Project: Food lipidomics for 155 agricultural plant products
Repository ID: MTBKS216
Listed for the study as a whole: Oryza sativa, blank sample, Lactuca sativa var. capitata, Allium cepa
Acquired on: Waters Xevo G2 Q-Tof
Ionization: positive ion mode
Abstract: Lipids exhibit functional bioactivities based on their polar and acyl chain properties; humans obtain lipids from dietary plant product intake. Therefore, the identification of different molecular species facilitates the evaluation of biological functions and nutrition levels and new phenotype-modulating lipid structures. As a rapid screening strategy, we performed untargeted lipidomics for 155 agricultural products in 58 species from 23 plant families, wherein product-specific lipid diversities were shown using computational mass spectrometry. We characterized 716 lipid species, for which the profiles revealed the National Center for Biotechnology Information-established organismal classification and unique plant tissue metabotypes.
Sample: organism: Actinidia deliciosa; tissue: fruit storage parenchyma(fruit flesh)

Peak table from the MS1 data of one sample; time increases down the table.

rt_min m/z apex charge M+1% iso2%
6.91 931.811 5.9e2 - - -
6.91 188.956 5.5e2 - - -
6.91 927.775 4.7e2 - - -
6.91 786.594 2.9e2 - - -
6.92 149.928 9.5e2 - - -
6.92 169.133 8.7e2 - - -
6.92 874.523 3.8e2 - - -
6.92 956.821 2.7e2 - - -
6.92 907.287 6.0e2 - - -
6.92 128.107 5.0e2 - - -
6.92 918.804 9.6e2 - - -
6.92 958.792 6.3e2 - - -
6.92 900.767 5.8e2 - - -
6.92 183.151 5.5e2 - - -
6.92 782.560 4.2e2 - - -
6.92 1032.881 2.8e2 - - -
6.93 957.819 7.7e2 - - -
6.93 921.727 4.3e2 - - -
6.93 714.491 3.0e2 - - -
6.93 149.932 8.6e2 - - -
6.93 170.128 7.1e2 - - -
6.93 944.802 2.7e2 - - -
6.94 871.584 8.5e2 - - -
6.94 783.642 6.0e2 - - -
6.94 986.838 4.5e2 - - -
6.94 892.766 4.3e2 - - -
6.94 929.753 4.2e2 - - -
6.94 690.495 4.0e2 - - -
6.94 824.667 3.2e2 - - -
6.94 931.760 9.1e2 - - -
6.94 943.757 7.9e2 - - -
6.94 783.657 6.6e2 - - -
6.94 215.014 5.7e2 - - -
6.94 155.117 4.0e2 - - -
6.94 932.842 3.0e2 - - -
6.94 944.838 2.9e2 - - -
6.94 899.784 2.9e2 - - -
6.94 955.821 2.3e2 - - -
6.95 887.742 9.4e2 - - -
6.95 922.750 4.3e2 - - -
6.95 932.738 3.6e2 - - -
6.95 864.705 3.0e2 - - -
6.95 940.782 2.7e2 - - -
6.95 392.292 5.0e2 - - -
6.95 782.592 4.8e2 - - -
6.95 886.725 9.3e2 - - -
6.95 904.728 6.6e2 - - -
6.95 871.557 5.8e2 - - -
6.95 171.149 5.5e2 - - -
6.95 946.743 5.2e2 - - -
6.95 929.721 4.1e2 - - -
6.95 139.116 2.9e2 - - -
6.96 932.791 9.6e2 - - -
6.96 958.837 7.4e2 1 40 -
6.96 954.799 7.4e2 - - -
6.96 716.534 3.1e2 - - -
6.96 895.754 2.5e2 - - -
6.96 949.756 2.3e2 - - -
6.97 147.931 8.7e2 - - -
6.97 953.797 4.6e2 - - -
6.97 897.638 4.0e2 - - -
6.97 1466.992 2.8e2 1 97 -
6.97 673.580 2.7e2 - - -
6.97 251.180 2.6e2 - - -
6.98 943.742 9.2e2 - - -
6.98 905.735 5.8e2 - - -
6.98 950.744 3.3e2 - - -
6.98 895.702 3.0e2 - - -
6.98 1467.042 2.9e2 1 64 -
6.98 881.752 2.4e2 - - -
6.99 904.750 9.4e2 - - -
6.99 992.794 9.3e2 - - -
6.99 881.654 8.8e2 - - -
6.99 847.284 6.2e2 - - -
6.99 914.761 6.1e2 - - -
6.99 946.768 5.2e2 - - -
6.99 879.734 5.0e2 - - -
6.99 964.756 3.5e2 - - -
6.99 921.740 3.1e2 - - -
7.00 597.489 4.8e2 - - -
7.00 871.506 4.8e2 - - -
7.00 1006.815 4.6e2 - - -
7.00 879.692 3.7e2 1 43 -
7.00 847.316 3.3e2 - - -
7.01 947.743 7.3e2 - - -
7.01 944.734 6.1e2 - - -
7.01 848.299 5.1e2 - - -
7.01 920.769 4.5e2 - - -
7.01 954.831 2.8e2 - - -
7.01 279.159 2.4e2 - - -
7.01 958.734 2.3e2 - - -
7.01 886.761 7.2e2 - - -
7.01 849.278 4.8e2 - - -
7.01 301.213 3.0e2 - - -
7.01 170.129 9.1e2 - - -
7.01 846.296 7.3e2 - - -
7.01 890.793 7.0e2 - - -
7.01 881.667 5.1e2 - - -
7.01 993.826 3.1e2 - - -
7.01 609.614 2.8e2 - - -
